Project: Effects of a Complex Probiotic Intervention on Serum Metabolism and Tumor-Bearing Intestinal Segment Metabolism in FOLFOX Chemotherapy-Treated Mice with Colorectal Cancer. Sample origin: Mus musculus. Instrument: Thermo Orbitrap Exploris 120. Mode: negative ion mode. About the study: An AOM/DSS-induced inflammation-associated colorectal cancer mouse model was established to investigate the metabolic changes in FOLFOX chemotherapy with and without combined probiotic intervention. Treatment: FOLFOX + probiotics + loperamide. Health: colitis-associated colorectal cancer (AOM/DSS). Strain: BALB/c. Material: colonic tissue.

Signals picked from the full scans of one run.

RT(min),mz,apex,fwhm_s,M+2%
1.30,246.937,1.9e5,5,-
1.30,121.971,1.8e5,12,-
1.30,226.026,1.7e5,7,-
1.30,636.927,1.6e5,5,-
1.30,123.975,1.2e5,5,-
1.30,230.013,1.2e5,5,-
1.30,474.261,1.1e5,21,-
1.32,302.898,7.8e5,6,-
1.32,135.894,7.6e5,12,-
1.32,192.989,6.6e5,11,-
1.32,198.026,4.9e5,5,-
1.32,276.028,4.4e5,41,-
1.32,413.055,3.7e5,5,-
1.32,220.008,3.2e5,15,-
1.32,248.034,2.4e5,7,-
1.32,329.917,2.4e5,7,-
1.32,634.929,2.2e5,5,-
1.32,416.227,2.1e5,6,-
1.32,137.891,2.1e5,16,-
1.32,616.958,2.0e5,5,-
1.32,748.525,2.0e5,11,-
1.32,168.857,1.9e5,8,-
1.32,498.892,1.7e5,4,-
1.32,310.000,1.7e5,5,-
1.32,180.934,1.4e5,9,-
1.32,482.918,1.3e5,5,-
1.32,258.054,1.3e5,4,-
1.32,98.966,1.3e5,5,-
1.32,130.957,1.2e5,8,-
1.32,650.903,1.1e5,3,-
1.32,118.022,1.1e5,7,-
1.33,135.920,1.0e6,18,-
1.33,326.109,9.5e5,8,-
1.33,255.018,9.4e5,25,-
1.33,73.029,7.9e5,39,-
1.33,476.276,4.6e5,33,-
1.33,137.917,4.6e5,15,-
1.33,98.020,3.0e5,3,-
1.33,251.015,2.9e5,25,-
1.33,234.955,2.9e5,5,-
1.33,266.088,2.8e5,8,-
1.33,153.981,2.6e5,25,-
1.33,194.986,2.3e5,11,-
1.33,150.886,2.2e5,8,-
1.33,166.860,2.1e5,7,-
1.33,195.876,1.8e5,10,-
1.33,331.914,1.5e5,7,-
1.33,210.960,1.5e5,11,-
1.33,115.998,1.3e5,17,-
1.33,236.979,1.2e5,3,-
1.34,135.970,6.5e5,24,-
1.34,156.004,3.8e5,38,-
1.34,722.511,3.0e5,17,-
1.34,152.883,2.3e5,9,-
1.34,746.510,2.3e5,11,-
1.34,193.879,2.1e5,10,-
1.34,312.225,2.0e5,11,-
1.34,179.902,1.7e5,9,-
1.34,871.579,1.7e5,10,-
1.34,293.940,1.6e5,10,-
1.34,182.988,1.3e5,35,-
1.34,124.979,1.2e5,14,-
1.35,171.888,2.6e5,15,-
1.35,618.956,2.1e5,7,-
1.35,184.926,1.6e5,21,-
1.35,268.030,1.6e5,43,-
1.35,354.235,1.5e5,8,-
1.35,432.222,1.5e5,10,-
1.35,179.988,1.2e5,23,-
1.36,572.241,6.5e5,5,40
1.36,160.040,2.3e5,5,-
1.36,847.578,2.2e5,11,-
1.36,195.945,1.7e5,9,-
1.36,309.046,1.6e5,13,-
1.36,206.020,1.4e5,33,-
1.36,517.281,1.3e5,3,-
1.36,85.004,1.1e5,19,-
1.37,193.071,6.5e5,5,-
1.37,588.215,4.7e5,5,45
1.37,115.003,3.7e5,42,-
1.37,599.260,3.4e5,4,-
1.37,207.952,3.1e5,15,-
1.37,528.271,3.1e5,9,-
1.37,293.051,3.0e5,9,-
1.37,177.905,2.9e5,9,-
1.37,615.234,2.6e5,4,-
1.37,324.038,2.6e5,7,-
1.37,292.102,1.9e5,5,-
1.37,313.942,1.9e5,9,-
1.37,82.954,1.8e5,36,-
1.37,222.963,1.7e5,21,-
1.37,173.885,1.6e5,15,-
1.37,174.977,1.2e5,9,-
1.38,206.081,5.7e5,3,-
1.38,166.013,4.0e5,5,-
1.38,118.969,1.7e5,24,-
1.38,292.012,1.5e5,3,-
1.39,512.267,1.1e6,5,-
1.39,182.929,4.4e5,18,-
1.39,93.034,2.5e5,5,-
1.39,117.928,2.0e5,26,-
1.39,365.120,1.8e5,9,-
1.39,328.096,1.8e5,3,-
1.39,189.112,1.6e5,4,-
1.39,223.926,1.3e5,11,-
1.39,261.054,1.3e5,21,-
1.40,121.943,8.1e5,23,-
1.40,94.980,7.8e5,39,-
1.40,256.044,3.2e5,13,-
1.40,217.033,2.9e5,14,-
1.40,471.240,2.7e5,7,-
1.40,132.946,1.7e5,23,-
1.40,157.013,1.2e5,11,-
1.42,116.972,5.1e5,25,-
1.42,234.062,2.6e5,15,-
1.42,843.548,2.5e5,12,-
1.42,112.015,2.0e5,30,-
1.42,204.924,1.8e5,15,-
1.42,309.024,1.4e5,8,-
1.42,290.944,1.2e5,20,-
1.43,112.985,9.2e5,39,-
1.43,251.078,7.7e5,5,-
1.43,102.019,6.6e5,36,-
1.43,98.020,5.7e5,11,-
1.43,294.008,3.3e5,5,-
1.43,256.019,2.8e5,23,-
1.43,163.039,1.9e5,20,-
1.43,393.194,1.6e5,5,-
1.43,305.048,1.6e5,9,-
1.43,182.031,1.4e5,21,-
1.43,220.897,1.3e5,15,-
1.43,766.540,1.1e5,9,-
1.44,325.183,4.4e5,35,-
1.44,156.066,1.2e5,26,-
1.44,868.606,1.1e5,12,-
1.46,155.020,4.4e5,40,-
1.46,412.090,1.7e5,3,-
1.46,840.574,1.5e5,14,-
1.46,842.589,1.2e5,12,-
1.46,191.038,1.2e5,23,-
1.47,259.042,9.4e5,4,-
1.47,129.055,6.1e5,23,-
1.47,357.996,5.0e5,6,-
1.47,114.019,4.5e5,39,-
1.47,165.019,4.3e5,9,-
1.47,367.944,3.7e5,6,-
1.47,188.034,3.6e5,19,-
1.47,385.015,3.3e5,7,-
1.47,345.963,3.0e5,5,-
1.47,340.925,2.6e5,6,-
1.47,320.029,1.7e5,3,-
1.47,144.045,1.4e5,8,-
1.47,342.922,1.2e5,3,-
1.48,164.021,1.1e6,4,-
1.48,193.013,1.0e6,4,-
1.48,114.030,5.2e5,5,-
1.48,220.031,4.9e5,5,-
1.48,97.004,4.4e5,7,-
1.48,373.970,3.2e5,6,-
1.48,195.010,3.1e5,4,-
1.48,214.995,3.0e5,5,-
1.48,339.057,2.9e5,10,-
1.48,400.989,2.7e5,7,-
1.48,311.167,2.7e5,33,-
1.48,351.970,2.6e5,5,-
1.48,324.952,2.3e5,5,-
1.48,158.033,2.2e5,4,-
1.48,256.067,2.2e5,4,-
1.48,329.988,2.1e5,5,-
1.48,375.967,2.0e5,3,-
1.48,103.030,1.9e5,8,-
1.48,230.968,1.7e5,5,-
1.48,140.009,1.7e5,5,-
1.48,359.993,1.6e5,12,-
1.48,315.057,1.5e5,4,-
1.48,383.918,1.5e5,5,-
1.48,216.992,1.3e5,4,-
1.48,281.024,1.3e5,3,-
1.48,300.016,1.3e5,3,-
1.48,331.029,1.2e5,4,-
1.48,160.935,1.2e5,19,-
1.49,237.054,1.0e6,4,-
1.49,278.050,3.3e5,5,-
1.49,239.039,2.1e5,4,-
1.49,816.575,2.0e5,17,-
1.49,294.023,1.6e5,8,-
1.50,181.050,5.6e5,5,-
1.50,192.066,4.0e5,4,-
1.50,174.022,2.1e5,7,-
1.50,157.980,2.1e5,19,-
1.50,242.013,2.0e5,5,-
1.50,127.998,1.3e5,25,-
1.50,277.028,1.1e5,13,-
1.52,197.012,1.8e5,8,-
1.52,315.123,1.5e5,3,-
1.53,294.077,2.2e5,25,-
1.53,198.907,2.2e5,21,-
1.53,112.003,1.6e5,36,-
1.54,162.939,8.3e5,24,-
1.54,162.041,3.3e5,7,-
1.54,281.081,1.6e5,17,-
1.54,201.996,1.3e5,20,-
1.54,245.984,1.2e5,17,-
1.54,120.020,1.1e5,27,-
1.55,290.051,1.1e6,23,-
1.55,243.170,6.6e5,9,-
1.55,155.983,6.3e5,18,-
1.55,437.169,3.4e5,5,-
1.55,225.926,3.2e5,17,-
1.55,187.050,2.6e5,33,-
1.55,171.957,2.6e5,18,-
1.55,263.139,2.2e5,5,-
1.55,332.072,1.8e5,5,-
1.55,219.174,1.6e5,46,-
1.55,107.050,1.4e5,4,-
1.55,167.034,1.2e5,8,-
1.56,180.027,1.1e6,20,-
1.56,219.038,8.5e5,13,-
1.56,272.040,6.7e5,24,-
1.56,276.071,5.8e5,23,-
1.56,225.112,3.8e5,5,-
1.56,191.078,3.2e5,4,-
1.56,295.060,2.9e5,20,-
1.56,374.174,2.7e5,5,-
1.56,235.012,2.6e5,12,-
1.56,410.150,2.1e5,5,-
1.56,305.054,1.9e5,3,-
1.56,101.034,1.9e5,33,-
1.56,277.050,1.9e5,29,-
1.56,213.916,1.9e5,4,-
1.56,160.993,1.7e5,19,-
1.56,230.023,1.7e5,40,-
1.56,202.066,1.2e5,8,-
1.57,289.066,7.9e5,25,-
1.57,141.980,7.8e5,5,-
1.57,240.935,6.4e5,5,-
1.57,302.957,5.6e5,3,-
1.57,197.942,4.3e5,5,-
1.57,224.048,4.2e5,13,-
1.57,318.931,3.4e5,3,-
1.57,261.127,2.8e5,7,-
1.57,226.957,1.8e5,3,-
1.57,261.043,1.4e5,4,-
1.57,88.012,1.3e5,32,-
1.57,199.939,1.3e5,3,-
1.58,102.031,1.0e6,28,-
1.58,192.033,4.2e5,7,-
1.58,99.021,4.2e5,29,-
1.58,443.255,4.0e5,7,25
1.58,87.045,2.3e5,17,-
1.58,260.997,2.3e5,4,-
1.58,543.317,1.3e5,5,-
1.59,178.050,1.3e6,4,-
1.59,407.279,8.7e5,7,-
1.59,334.085,6.3e5,4,-
1.59,470.275,2.7e5,5,-
1.59,506.310,2.3e5,5,-
1.59,503.266,1.9e5,6,-
1.59,320.069,1.7e5,3,-
1.59,910.698,1.4e5,5,-
1.59,240.022,1.4e5,8,-
1.60,223.075,1.3e6,5,8
1.60,182.075,6.3e5,4,-
1.60,268.059,5.8e5,5,-
1.60,375.108,5.4e5,4,-
1.60,241.039,5.2e5,5,-
1.60,180.033,4.4e5,3,-
1.60,265.084,3.7e5,5,-
1.60,304.095,3.6e5,4,-
1.60,357.097,2.9e5,4,-
1.60,284.033,2.5e5,4,-
1.60,374.124,2.3e5,4,-
1.60,257.014,2.2e5,5,-
1.60,158.060,2.1e5,32,-
1.60,139.092,2.0e5,3,-
1.60,243.037,2.0e5,3,-
1.60,458.347,1.5e5,5,-
1.60,524.317,1.4e5,4,-
1.60,843.611,1.4e5,4,-
1.60,737.533,1.1e5,5,-
1.62,188.092,1.2e6,4,-
1.62,847.640,4.9e5,6,43
1.62,219.058,2.3e5,5,-
1.62,146.024,1.6e5,32,-
1.63,869.672,9.2e5,6,-
1.63,872.647,7.4e5,6,-
1.63,871.689,6.7e5,6,-
1.63,845.628,6.1e5,6,-
1.63,874.661,6.1e5,7,16
1.63,176.038,5.1e5,4,-
1.63,196.001,3.9e5,28,-
1.63,908.683,1.9e5,6,-
1.63,867.657,1.8e5,5,-
1.63,310.115,1.6e5,3,-
1.63,215.032,1.5e5,5,-
1.63,197.807,1.3e5,19,-
1.63,870.630,1.3e5,3,-
1.64,172.097,8.5e5,5,-
1.64,98.020,7.3e5,9,-
1.64,739.550,5.4e5,5,-
1.64,333.111,5.0e5,5,-
1.64,183.001,4.8e5,16,-
1.64,273.006,3.9e5,5,-
1.64,354.038,3.7e5,10,-
1.64,140.986,3.5e5,17,-
1.64,185.038,3.4e5,17,-
1.64,198.975,2.4e5,12,-
1.64,844.613,2.0e5,7,-
1.64,283.190,2.0e5,8,-
1.64,843.658,1.7e5,5,-
1.64,247.054,1.6e5,10,-
1.64,406.196,1.3e5,3,-
1.64,275.044,1.3e5,22,-
1.64,257.042,1.2e5,12,-
1.64,118.992,1.1e5,25,-
1.65,240.035,6.7e5,19,-
1.65,177.040,6.4e5,33,-
1.65,764.598,4.4e5,5,-
1.65,767.569,3.7e5,10,-
1.65,131.034,3.5e5,21,-
1.65,396.107,3.2e5,5,-
1.65,403.083,2.7e5,5,-
1.65,138.016,2.3e5,14,-
1.65,324.122,1.7e5,3,-
1.65,248.078,1.6e5,17,-
1.65,227.128,1.6e5,3,-
1.65,188.012,1.5e5,18,-
1.66,199.037,7.4e5,4,-
1.66,213.066,3.7e5,11,-
1.66,201.034,2.8e5,4,-
1.66,163.061,2.5e5,5,-
1.66,192.958,1.9e5,29,-
1.66,228.027,1.9e5,33,-
1.66,820.615,1.7e5,3,-
1.66,841.641,1.6e5,3,-
1.66,208.060,1.4e5,7,-
1.66,173.035,1.2e5,33,-
1.67,818.597,3.3e5,6,-
1.67,815.625,3.1e5,5,-
1.67,99.006,3.0e5,23,-
1.67,296.099,2.3e5,7,-
1.67,235.973,2.2e5,25,-
1.67,206.974,1.6e5,10,-
1.67,176.980,1.5e5,29,-
1.67,254.219,1.4e5,34,-
1.67,203.999,1.4e5,15,-
1.68,233.029,9.5e5,33,-
1.68,790.569,6.6e5,5,-
1.68,256.012,3.4e5,20,-
1.68,248.012,3.1e5,3,-
1.68,219.977,3.0e5,21,-
1.68,142.020,2.8e5,28,-
1.68,185.021,2.4e5,13,-
1.68,182.012,1.6e5,3,-
1.68,231.968,1.3e5,11,-
1.68,95.976,1.2e5,23,-
1.68,397.994,1.2e5,5,-
1.69,151.039,1.2e6,4,-
1.69,787.594,1.1e6,5,-
1.69,792.584,8.4e5,4,-
1.69,275.031,5.5e5,3,-
1.69,107.050,4.8e5,4,-
1.69,203.022,4.4e5,22,-
1.69,272.056,2.5e5,3,-
1.69,285.206,2.3e5,7,-
1.69,561.168,2.1e5,9,-
1.69,452.102,2.1e5,13,-
1.69,828.621,2.0e5,4,-
1.69,380.027,2.0e5,5,-
1.69,311.067,1.7e5,3,-
1.69,546.391,1.7e5,3,-
1.70,382.079,6.6e5,4,-
1.70,849.530,6.0e5,5,-
1.70,853.605,4.4e5,3,-
1.70,253.048,4.4e5,4,-
1.70,822.510,3.9e5,5,49
1.70,892.619,3.7e5,3,-
1.70,838.485,3.7e5,5,37
1.70,103.039,3.3e5,13,-
1.70,148.043,3.1e5,3,-
1.70,197.056,3.0e5,29,-
1.70,327.133,2.7e5,4,-
1.70,364.069,2.6e5,4,-
1.70,454.118,2.5e5,15,-
1.70,381.096,2.4e5,4,-
1.70,401.085,2.0e5,12,-
1.70,795.493,1.9e5,3,-
1.70,97.040,1.8e5,32,-
1.70,187.097,1.7e5,5,-
1.70,158.082,1.6e5,4,-
1.70,211.027,1.5e5,3,-
1.70,826.606,1.5e5,3,-
1.70,778.569,1.5e5,3,-
1.70,368.101,1.3e5,4,-
1.70,797.492,1.2e5,3,-
1.71,453.153,1.2e6,3,-
1.71,115.039,1.0e6,6,-
1.71,865.504,4.5e5,5,-
1.71,154.050,4.2e5,11,-
1.71,837.594,3.4e5,4,-
